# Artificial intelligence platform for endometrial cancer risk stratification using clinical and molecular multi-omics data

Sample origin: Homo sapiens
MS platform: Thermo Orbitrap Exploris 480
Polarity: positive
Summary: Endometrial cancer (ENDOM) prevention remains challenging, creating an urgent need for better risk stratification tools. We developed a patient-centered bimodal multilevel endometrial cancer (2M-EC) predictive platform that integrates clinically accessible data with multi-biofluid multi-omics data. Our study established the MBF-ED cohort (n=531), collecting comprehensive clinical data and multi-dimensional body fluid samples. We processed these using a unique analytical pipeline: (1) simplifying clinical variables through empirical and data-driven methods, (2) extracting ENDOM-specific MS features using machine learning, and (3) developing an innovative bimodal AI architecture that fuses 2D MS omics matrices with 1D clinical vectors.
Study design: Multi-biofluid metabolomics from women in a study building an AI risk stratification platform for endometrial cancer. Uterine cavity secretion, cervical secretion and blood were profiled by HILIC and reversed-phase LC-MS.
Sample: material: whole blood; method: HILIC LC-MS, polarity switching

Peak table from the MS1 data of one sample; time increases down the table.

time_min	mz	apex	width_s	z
5.99	900.575	7.1e5	7	-
5.99	767.596	7.1e5	5	1
5.99	1082.491	6.3e5	7	-
5.99	915.559	6.3e5	8	-
5.99	816.583	6.0e5	7	-
5.99	670.616	5.4e5	5	-
5.99	611.720	4.9e5	8	-
5.99	232.842	4.6e5	11	-
6.00	664.685	2.5e6	7	-
6.00	764.663	2.2e6	8	-
6.00	176.867	1.8e6	7	-
6.00	860.638	1.6e6	7	-
6.00	775.653	1.2e6	11	-
6.00	166.951	1.2e6	21	-
6.00	1142.534	9.6e5	5	-
6.00	218.943	9.5e5	25	-
6.00	629.684	9.1e5	5	-
6.00	894.594	9.1e5	5	-
6.00	657.707	7.0e5	3	-
6.00	668.682	6.4e5	8	-
6.00	414.897	5.9e5	7	-
6.00	700.636	5.8e5	4	-
6.00	826.140	5.6e5	7	-
6.00	136.947	5.5e5	6	-
6.00	413.768	4.6e5	11	-
6.01	844.607	2.7e6	7	1
6.01	944.583	2.3e6	8	1
6.01	942.584	2.0e6	8	1
6.01	776.650	1.9e6	6	1
6.01	854.661	1.6e6	8	-
6.01	924.614	1.6e6	5	1
6.01	727.661	1.5e6	5	-
6.01	678.673	1.2e6	7	-
6.01	797.616	1.1e6	5	1
6.01	958.616	9.6e5	11	-
6.01	658.706	8.2e5	8	-
6.01	677.674	8.2e5	7	-
6.01	795.619	7.1e5	5	-
6.01	817.583	6.7e5	5	1
6.01	1080.498	5.1e5	7	-
